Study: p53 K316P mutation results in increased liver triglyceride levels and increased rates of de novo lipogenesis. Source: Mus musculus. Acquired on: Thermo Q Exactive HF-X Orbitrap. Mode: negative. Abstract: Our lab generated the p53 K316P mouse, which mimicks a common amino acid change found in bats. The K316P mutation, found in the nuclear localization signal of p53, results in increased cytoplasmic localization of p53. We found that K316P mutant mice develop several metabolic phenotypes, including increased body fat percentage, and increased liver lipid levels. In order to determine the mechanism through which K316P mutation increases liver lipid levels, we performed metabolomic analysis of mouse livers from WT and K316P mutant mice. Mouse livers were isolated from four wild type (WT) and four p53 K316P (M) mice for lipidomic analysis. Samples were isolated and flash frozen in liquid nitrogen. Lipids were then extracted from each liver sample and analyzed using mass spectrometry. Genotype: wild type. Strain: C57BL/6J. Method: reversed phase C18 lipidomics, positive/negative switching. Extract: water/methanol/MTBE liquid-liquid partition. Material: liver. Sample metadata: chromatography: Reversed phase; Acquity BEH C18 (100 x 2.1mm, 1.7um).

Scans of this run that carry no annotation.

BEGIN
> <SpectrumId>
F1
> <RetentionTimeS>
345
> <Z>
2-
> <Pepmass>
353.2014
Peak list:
60.9916; 11
62.6506; 5
69.6853; 5
71.2404; 5
83.9181; 5
84.9037; 5
96.9591; 33
137.1254; 5
147.6859; 5
157.7062; 5
212.0244; 5
266.9853; 7
302.1885; 9
332.9933; 8
353.2005; 100
END

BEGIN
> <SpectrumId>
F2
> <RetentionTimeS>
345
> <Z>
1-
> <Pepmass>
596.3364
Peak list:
55.9690; 35
131.0713; 39
134.9807; 40
220.1454; 50
243.7262; 40
248.1658; 74
311.2961; 52
370.7802; 42
596.3333; 100
END

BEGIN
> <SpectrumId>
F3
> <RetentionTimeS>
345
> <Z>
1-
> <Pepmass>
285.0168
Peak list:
166.9925; 8
216.9894; 10
244.9850; 26
256.9884; 10
257.0215; 100
264.9923; 27
END

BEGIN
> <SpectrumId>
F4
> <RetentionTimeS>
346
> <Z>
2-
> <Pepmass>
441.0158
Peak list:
54.0736; 5
60.8144; 6
71.8021; 6
73.5733; 6
96.9592; 6
130.3034; 6
215.6943; 31
302.1917; 7
441.0157; 100
END

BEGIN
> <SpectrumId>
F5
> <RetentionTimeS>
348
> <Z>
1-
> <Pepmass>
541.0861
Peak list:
195.0228; 13
213.0142; 96
226.1046; 11
262.9642; 11
480.7471; 12
497.0962; 100
END

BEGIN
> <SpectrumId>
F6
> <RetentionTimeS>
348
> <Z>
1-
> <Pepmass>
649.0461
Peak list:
60.9878; 34
324.8397; 15
378.1320; 13
435.0214; 31
649.0461; 100
END

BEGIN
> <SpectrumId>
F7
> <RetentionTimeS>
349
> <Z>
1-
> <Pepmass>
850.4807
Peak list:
79.0325; 87
187.8454; 100
379.3361; 88
471.0679; 82
473.2813; 89
END

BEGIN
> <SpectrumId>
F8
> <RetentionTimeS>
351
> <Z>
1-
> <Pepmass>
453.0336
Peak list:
54.0804; 8
143.0112; 27
213.0145; 65
270.3302; 11
326.6694; 9
357.4376; 9
417.8628; 9
453.0363; 100
END

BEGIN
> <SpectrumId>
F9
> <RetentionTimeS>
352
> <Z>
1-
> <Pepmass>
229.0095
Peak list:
229.0094; 100
END

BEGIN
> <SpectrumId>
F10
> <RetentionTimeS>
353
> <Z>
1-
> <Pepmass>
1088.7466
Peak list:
101.0710; 34
143.1181; 51
155.0814; 69
186.1246; 71
197.1297; 100
302.1942; 74
646.5297; 41
666.4943; 43
706.4926; 39
893.6202; 51
950.2142; 37
984.1074; 41
1088.7480; 60
END

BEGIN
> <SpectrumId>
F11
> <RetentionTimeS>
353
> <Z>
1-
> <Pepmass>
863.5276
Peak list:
60.9887; 93
213.0134; 100
541.9800; 46
801.4970; 40
END

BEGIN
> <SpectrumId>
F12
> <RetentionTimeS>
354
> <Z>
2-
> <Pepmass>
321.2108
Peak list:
52.7855; 3
60.7197; 3
60.9898; 3
64.9013; 2
68.1473; 3
84.4172; 4
96.9591; 53
134.9083; 3
146.9382; 3
146.9605; 6
174.9556; 8
216.8947; 4
252.9881; 4
254.9862; 8
280.9842; 5
300.9868; 5
302.1852; 5
321.2110; 100
END

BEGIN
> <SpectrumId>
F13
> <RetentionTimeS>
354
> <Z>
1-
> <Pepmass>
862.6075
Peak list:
60.9450; 33
102.9250; 38
213.0139; 100
218.9269; 76
218.9488; 41
357.3631; 37
END

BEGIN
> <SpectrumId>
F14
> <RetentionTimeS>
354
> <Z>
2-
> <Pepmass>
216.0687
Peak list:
60.9920; 16
66.8639; 14
68.6920; 13
102.7380; 11
125.8725; 100
146.7378; 13
157.8626; 20
166.9929; 12
END

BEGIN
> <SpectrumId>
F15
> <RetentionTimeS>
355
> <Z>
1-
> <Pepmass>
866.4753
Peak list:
60.9882; 100
171.1692; 51
184.8418; 54
212.1127; 48
297.7852; 47
562.3898; 50
632.4777; 49
682.5797; 49
703.6154; 49
806.9075; 54
845.0350; 52
END

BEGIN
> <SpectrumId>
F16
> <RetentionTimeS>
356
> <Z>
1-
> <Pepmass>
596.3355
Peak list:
53.0175; 9
74.0344; 9
142.0245; 11
155.0329; 14
187.0230; 84
194.2172; 10
220.1474; 28
221.1552; 80
234.2817; 10
276.1613; 14
311.2951; 40
358.1797; 21
362.1745; 27
407.1693; 75
420.1462; 11
596.3340; 100
END

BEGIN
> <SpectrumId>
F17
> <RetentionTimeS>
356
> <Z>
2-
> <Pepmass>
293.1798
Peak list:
96.9591; 52
193.1595; 2
229.0282; 1
252.9892; 1
272.9960; 1
293.1797; 100
END

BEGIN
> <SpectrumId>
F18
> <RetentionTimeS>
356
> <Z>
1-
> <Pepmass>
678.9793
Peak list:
166.9920; 100
197.9053; 16
208.0494; 17
216.1146; 22
240.2908; 17
314.9854; 17
533.3762; 16
605.9112; 17
623.7123; 19
END

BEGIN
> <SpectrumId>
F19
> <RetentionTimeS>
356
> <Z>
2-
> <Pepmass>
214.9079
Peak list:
61.1763; 13
101.4888; 13
116.9949; 23
122.8933; 42
125.8723; 28
128.9950; 31
135.8872; 16
153.1276; 16
154.6510; 12
166.7783; 12
166.9922; 56
178.9209; 17
186.8970; 21
194.9873; 100
195.0061; 19
197.1182; 21
218.9409; 16
218.9629; 22
END

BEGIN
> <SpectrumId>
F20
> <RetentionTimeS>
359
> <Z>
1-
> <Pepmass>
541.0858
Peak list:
60.9026; 10
60.9058; 14
92.9047; 11
173.9614; 12
213.0139; 89
215.0925; 52
215.1187; 33
442.3185; 13
497.0964; 100
END

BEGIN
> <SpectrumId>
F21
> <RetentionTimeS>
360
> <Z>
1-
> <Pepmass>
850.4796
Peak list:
60.9863; 97
60.9890; 100
83.3092; 68
130.8138; 90
281.0179; 90
END

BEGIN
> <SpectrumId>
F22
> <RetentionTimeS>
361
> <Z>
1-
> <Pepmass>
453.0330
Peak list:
63.0015; 7
143.0108; 23
152.8822; 7
213.0151; 34
250.7387; 8
294.9480; 7
302.2298; 13
453.0353; 100
END

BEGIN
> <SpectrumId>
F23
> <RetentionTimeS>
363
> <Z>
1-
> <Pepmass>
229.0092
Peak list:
229.0091; 100
END

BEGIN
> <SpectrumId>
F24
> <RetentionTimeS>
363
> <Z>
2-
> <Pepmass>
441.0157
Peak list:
50.4209; 5
54.9094; 5
57.6066; 5
60.8994; 12
61.2991; 6
70.6233; 6
96.9589; 7
97.6415; 6
115.9076; 5
215.1424; 42
302.2348; 12
323.0754; 7
359.6356; 6
374.1452; 6
388.6492; 7
441.0162; 100
END

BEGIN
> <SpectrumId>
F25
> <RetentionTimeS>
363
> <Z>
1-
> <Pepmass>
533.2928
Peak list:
60.9162; 13
96.9591; 82
119.9078; 10
215.0695; 65
298.7991; 8
465.3051; 100
END

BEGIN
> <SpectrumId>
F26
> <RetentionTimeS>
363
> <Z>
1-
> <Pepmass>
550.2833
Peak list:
54.2809; 12
58.6005; 11
60.6940; 18
65.6700; 11
81.6456; 13
86.4844; 10
96.9589; 84
108.6455; 11
119.6652; 10
122.4366; 11
217.4621; 47
465.3067; 100
550.2849; 19
END

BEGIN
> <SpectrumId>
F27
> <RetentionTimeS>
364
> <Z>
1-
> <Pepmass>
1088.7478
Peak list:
101.0708; 43
143.1183; 61
155.0818; 87
186.1232; 43
197.1293; 100
256.2036; 41
282.1842; 37
508.3499; 48
1088.7424; 48
END

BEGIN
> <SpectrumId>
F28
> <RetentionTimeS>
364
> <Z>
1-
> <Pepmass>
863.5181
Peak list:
60.9047; 22
189.7784; 15
213.0133; 25
215.1096; 100
215.1348; 31
302.2378; 26
316.8966; 15
754.5098; 17
END

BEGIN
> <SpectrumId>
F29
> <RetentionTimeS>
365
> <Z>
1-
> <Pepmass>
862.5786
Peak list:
69.9415; 59
163.8967; 69
213.0137; 100
439.7845; 71
495.1503; 74
END

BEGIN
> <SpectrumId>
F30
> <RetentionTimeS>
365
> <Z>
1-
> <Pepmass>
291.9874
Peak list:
67.9561; 3
68.8972; 3
124.1045; 3
228.0249; 100
291.9872; 100
END

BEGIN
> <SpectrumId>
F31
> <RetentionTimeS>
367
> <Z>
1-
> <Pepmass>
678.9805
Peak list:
113.0831; 16
166.9921; 100
274.2012; 16
314.9894; 25
318.7392; 16
368.3243; 17
374.8287; 23
432.2462; 19
END

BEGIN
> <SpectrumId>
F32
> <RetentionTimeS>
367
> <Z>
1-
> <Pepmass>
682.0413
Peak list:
60.9869; 65
280.7559; 40
302.2351; 86
453.0339; 100
465.4116; 38
554.1101; 38
682.0479; 72
END

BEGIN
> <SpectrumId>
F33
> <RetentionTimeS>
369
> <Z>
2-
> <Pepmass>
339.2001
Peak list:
60.9891; 2
60.9921; 2
183.0122; 10
186.8808; 2
199.8358; 2
216.6855; 3
233.4606; 2
235.3062; 2
270.9972; 2
278.9866; 6
290.9873; 3
298.9912; 3
318.9809; 4
339.1998; 100
END

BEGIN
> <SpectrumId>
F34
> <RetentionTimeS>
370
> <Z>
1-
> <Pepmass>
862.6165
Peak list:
60.9878; 100
72.0401; 34
132.1693; 33
213.0134; 69
674.1939; 44
703.0773; 42
END

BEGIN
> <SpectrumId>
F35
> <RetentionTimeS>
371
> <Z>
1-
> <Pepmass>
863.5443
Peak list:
60.9892; 50
213.0138; 100
302.2345; 53
324.3791; 40
417.2818; 44
566.1785; 42
703.5437; 44
END

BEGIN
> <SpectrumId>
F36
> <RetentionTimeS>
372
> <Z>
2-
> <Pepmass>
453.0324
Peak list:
52.6821; 7
52.7578; 7
55.4883; 7
56.6273; 7
60.1613; 6
60.7060; 13
61.6837; 6
120.2299; 8
132.5782; 7
138.0221; 7
143.0109; 17
213.0140; 48
217.1728; 31
254.6329; 7
306.7284; 8
453.0347; 100
END

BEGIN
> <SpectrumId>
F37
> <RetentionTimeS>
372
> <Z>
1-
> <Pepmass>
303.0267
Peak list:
53.0052; 12
55.9774; 11
77.9404; 12
188.9889; 11
191.7942; 12
216.9660; 11
216.9891; 29
217.1532; 18
217.1778; 26
254.9861; 14
257.0217; 100
262.9937; 13
282.9816; 34
END

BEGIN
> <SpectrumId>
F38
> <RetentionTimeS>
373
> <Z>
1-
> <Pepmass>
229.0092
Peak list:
229.0091; 100
END

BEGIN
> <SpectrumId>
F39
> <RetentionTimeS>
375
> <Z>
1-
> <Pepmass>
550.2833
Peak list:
96.9590; 100
110.8848; 17
121.0031; 15
124.8813; 21
218.9550; 39
465.3046; 87
528.2542; 17
END

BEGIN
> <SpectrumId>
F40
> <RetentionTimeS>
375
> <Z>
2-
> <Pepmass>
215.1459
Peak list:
60.8194; 17
101.5890; 16
105.1971; 18
110.1765; 15
116.9950; 17
122.8932; 40
125.1237; 17
125.8723; 93
128.9939; 32
131.3835; 18
144.9214; 14
157.8626; 30
166.9919; 69
167.0090; 20
186.8968; 23
194.9875; 100
195.0056; 25
195.2140; 17
END

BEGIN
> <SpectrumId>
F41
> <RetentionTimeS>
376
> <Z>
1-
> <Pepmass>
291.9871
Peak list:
100.0317; 3
228.0249; 91
287.8330; 3
291.9874; 100
END

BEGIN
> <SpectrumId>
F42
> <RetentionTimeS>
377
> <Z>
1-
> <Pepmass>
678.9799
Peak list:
56.9690; 18
166.9920; 100
218.0130; 18
532.9131; 16
END

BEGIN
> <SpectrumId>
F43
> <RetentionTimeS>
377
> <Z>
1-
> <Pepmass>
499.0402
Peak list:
60.9897; 31
60.9926; 21
190.2433; 17
213.0646; 16
250.8449; 16
276.9285; 18
279.6994; 19
372.9955; 20
453.0300; 100
END

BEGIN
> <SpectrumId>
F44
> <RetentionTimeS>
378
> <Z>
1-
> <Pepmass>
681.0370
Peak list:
53.0747; 39
60.9873; 100
63.0408; 42
140.1075; 52
287.0966; 52
532.3613; 50
681.0396; 88
END

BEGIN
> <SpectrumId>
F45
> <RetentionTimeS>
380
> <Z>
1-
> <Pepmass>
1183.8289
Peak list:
109.8777; 11
215.1113; 100
249.9947; 12
549.1844; 13
END

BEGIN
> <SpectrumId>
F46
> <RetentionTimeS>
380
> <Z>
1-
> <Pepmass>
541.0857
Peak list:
60.9046; 8
71.0615; 8
195.0224; 12
213.0141; 76
215.0800; 14
215.1140; 18
302.2360; 22
385.3553; 9
479.4929; 10
497.0952; 100
510.4450; 11
END

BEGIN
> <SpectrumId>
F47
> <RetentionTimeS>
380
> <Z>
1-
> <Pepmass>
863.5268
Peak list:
60.6945; 36
85.5440; 23
125.5026; 28
126.6832; 27
146.3903; 30
184.4683; 31
206.7397; 29
213.0135; 83
217.4550; 100
625.6539; 33
END

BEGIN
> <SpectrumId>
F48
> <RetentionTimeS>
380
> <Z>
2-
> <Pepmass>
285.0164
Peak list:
57.3641; 6
60.6922; 15
67.3122; 8
77.4487; 7
115.7961; 6
155.9707; 7
216.9882; 12
217.4522; 32
242.3386; 8
244.9826; 16
257.0218; 100
264.9903; 19
END

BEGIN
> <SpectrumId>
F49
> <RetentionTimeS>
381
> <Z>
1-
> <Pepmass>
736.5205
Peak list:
96.9393; 11
206.9230; 12
215.2678; 100
282.2334; 15
302.2353; 24
476.8748; 13
668.0202; 14
736.5180; 15
END

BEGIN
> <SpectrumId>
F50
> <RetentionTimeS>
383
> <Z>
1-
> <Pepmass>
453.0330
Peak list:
60.9912; 17
110.0825; 9
143.0111; 25
148.0146; 9
213.0144; 64
239.0116; 12
453.0348; 100
END

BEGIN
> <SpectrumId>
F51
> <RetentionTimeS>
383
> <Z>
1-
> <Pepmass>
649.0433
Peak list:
60.9859; 18
60.9887; 30
110.1036; 16
149.1334; 20
232.8606; 16
314.1807; 16
435.0223; 22
487.3418; 17
558.0766; 17
604.2990; 18
649.0429; 100
END

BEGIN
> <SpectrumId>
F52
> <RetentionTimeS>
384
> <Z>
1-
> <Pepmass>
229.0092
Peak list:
229.0091; 100
END

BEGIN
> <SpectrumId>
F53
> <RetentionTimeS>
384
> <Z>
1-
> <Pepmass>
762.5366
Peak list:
55.0116; 39
60.9885; 100
88.3948; 38
94.7202; 36
100.3483; 36
138.6647; 39
153.7174; 43
198.6250; 37
211.3854; 40
762.5311; 47
END

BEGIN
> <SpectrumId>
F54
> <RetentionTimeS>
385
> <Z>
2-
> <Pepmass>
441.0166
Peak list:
50.7563; 6
58.5157; 6
60.8163; 11
65.0460; 7
68.7072; 6
96.9592; 12
104.1820; 6
110.5983; 7
120.4098; 7
156.4605; 6
215.6847; 37
302.2335; 8
420.9941; 7
441.0180; 100
END

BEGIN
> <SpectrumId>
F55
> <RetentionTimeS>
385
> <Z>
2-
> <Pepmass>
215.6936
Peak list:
60.7078; 25
95.1861; 17
101.5374; 15
103.4574; 17
122.8932; 17
125.8722; 100
137.1142; 19
157.7869; 20
157.8622; 38
166.9917; 42
194.9871; 65
224.7746; 19
END

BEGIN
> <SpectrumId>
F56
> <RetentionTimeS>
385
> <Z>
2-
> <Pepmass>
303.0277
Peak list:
60.8493; 18
65.7685; 11
65.8210; 11
67.3933; 12
67.7801; 11
107.1773; 10
108.3077; 11
117.8960; 14
136.0949; 14
145.2804; 12
215.4387; 84
216.9895; 24
254.9872; 24
257.0222; 100
282.9775; 23
283.0054; 24
END

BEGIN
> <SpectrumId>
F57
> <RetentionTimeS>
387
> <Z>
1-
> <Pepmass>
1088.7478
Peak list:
101.0714; 27
143.1189; 30
144.1039; 25
155.0824; 58
164.1476; 24
197.1296; 100
286.2471; 24
324.9983; 32
508.3464; 37
720.9111; 30
746.1082; 30
893.6014; 35
END

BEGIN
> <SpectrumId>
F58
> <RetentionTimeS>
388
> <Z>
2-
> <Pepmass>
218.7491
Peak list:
60.9914; 43
77.9377; 19
97.2409; 27
108.4116; 19
110.6545; 26
126.0817; 21
132.9897; 26
154.9921; 32
161.8919; 21
170.9858; 55
178.9920; 84
190.9889; 36
198.9809; 100
198.9987; 69
END

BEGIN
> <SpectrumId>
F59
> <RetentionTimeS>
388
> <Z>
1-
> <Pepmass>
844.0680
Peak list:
60.9871; 56
60.9969; 63
67.9633; 54
72.0952; 45
302.2409; 100
312.1191; 55
456.6561; 51
END

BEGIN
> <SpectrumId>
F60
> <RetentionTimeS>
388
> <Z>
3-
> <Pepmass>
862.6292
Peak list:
435.0241; 100
END

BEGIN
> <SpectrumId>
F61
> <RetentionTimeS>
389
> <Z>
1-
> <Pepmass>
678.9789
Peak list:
101.0167; 12
156.9840; 14
166.9917; 100
171.8347; 12
314.9860; 14
576.8727; 14
END

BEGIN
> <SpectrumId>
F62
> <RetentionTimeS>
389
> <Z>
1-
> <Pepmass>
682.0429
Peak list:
54.9805; 47
60.9862; 91
60.9893; 52
81.9331; 42
195.1302; 43
213.0143; 64
453.0385; 100
END

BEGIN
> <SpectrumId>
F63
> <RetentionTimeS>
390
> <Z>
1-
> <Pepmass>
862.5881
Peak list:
60.9887; 100
66.9563; 57
94.0325; 54
213.0137; 99
369.0714; 51
582.2977; 49
END

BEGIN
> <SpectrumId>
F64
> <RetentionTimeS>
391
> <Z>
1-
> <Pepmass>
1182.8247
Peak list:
108.7408; 13
118.1679; 16
146.8472; 14
147.7519; 16
203.0967; 13
207.3521; 16
215.1020; 100
END

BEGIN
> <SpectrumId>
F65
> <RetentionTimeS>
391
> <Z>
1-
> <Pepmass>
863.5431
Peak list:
60.9924; 57
60.9952; 41
190.2170; 37
213.0142; 100
253.8246; 40
845.0325; 45
END

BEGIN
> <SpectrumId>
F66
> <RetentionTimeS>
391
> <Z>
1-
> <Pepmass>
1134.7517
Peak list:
99.1427; 44
117.3443; 43
185.6399; 43
253.6169; 42
302.1898; 100
970.5703; 44
END

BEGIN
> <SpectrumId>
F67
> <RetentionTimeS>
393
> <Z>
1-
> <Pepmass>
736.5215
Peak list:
53.4911; 6
55.1674; 7
60.7351; 11
71.6916; 7
93.1332; 8
137.2998; 7
216.6867; 33
302.2339; 9
321.9099; 9
736.5213; 100
END

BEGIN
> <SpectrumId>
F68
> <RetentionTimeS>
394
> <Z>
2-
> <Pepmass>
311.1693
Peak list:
54.9193; 1
57.0033; 1
96.0660; 1
147.4297; 1
183.0116; 12
185.5413; 1
215.6056; 9
244.9825; 1
270.9997; 2
290.9831; 7
311.1691; 100
END

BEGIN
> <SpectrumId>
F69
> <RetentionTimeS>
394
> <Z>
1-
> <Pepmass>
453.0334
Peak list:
143.0103; 27
213.0144; 55
420.8575; 8
422.7891; 10
453.0355; 100
END

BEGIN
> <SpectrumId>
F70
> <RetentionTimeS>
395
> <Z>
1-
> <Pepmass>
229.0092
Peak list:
229.0091; 100
END

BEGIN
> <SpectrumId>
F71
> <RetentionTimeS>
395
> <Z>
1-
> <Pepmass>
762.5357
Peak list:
106.1274; 41
176.2224; 42
221.8961; 41
253.0098; 41
309.9079; 40
514.2892; 45
626.9823; 55
762.5338; 100
END

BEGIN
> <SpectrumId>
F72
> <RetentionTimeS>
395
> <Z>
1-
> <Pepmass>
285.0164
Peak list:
50.0162; 6
53.9218; 6
147.0193; 6
178.9933; 8
216.9892; 13
244.9839; 25
257.0210; 100
264.9884; 32
END

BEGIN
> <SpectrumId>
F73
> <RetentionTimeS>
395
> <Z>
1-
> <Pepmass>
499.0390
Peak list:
166.9888; 17
213.0128; 17
321.9478; 18
453.0301; 100
END

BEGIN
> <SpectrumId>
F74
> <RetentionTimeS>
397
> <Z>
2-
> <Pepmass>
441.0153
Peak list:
98.2883; 6
104.1559; 6
117.1952; 5
138.3423; 7
141.9440; 6
203.7507; 6
205.8443; 7
218.9482; 15
425.5415; 6
441.0180; 100
END
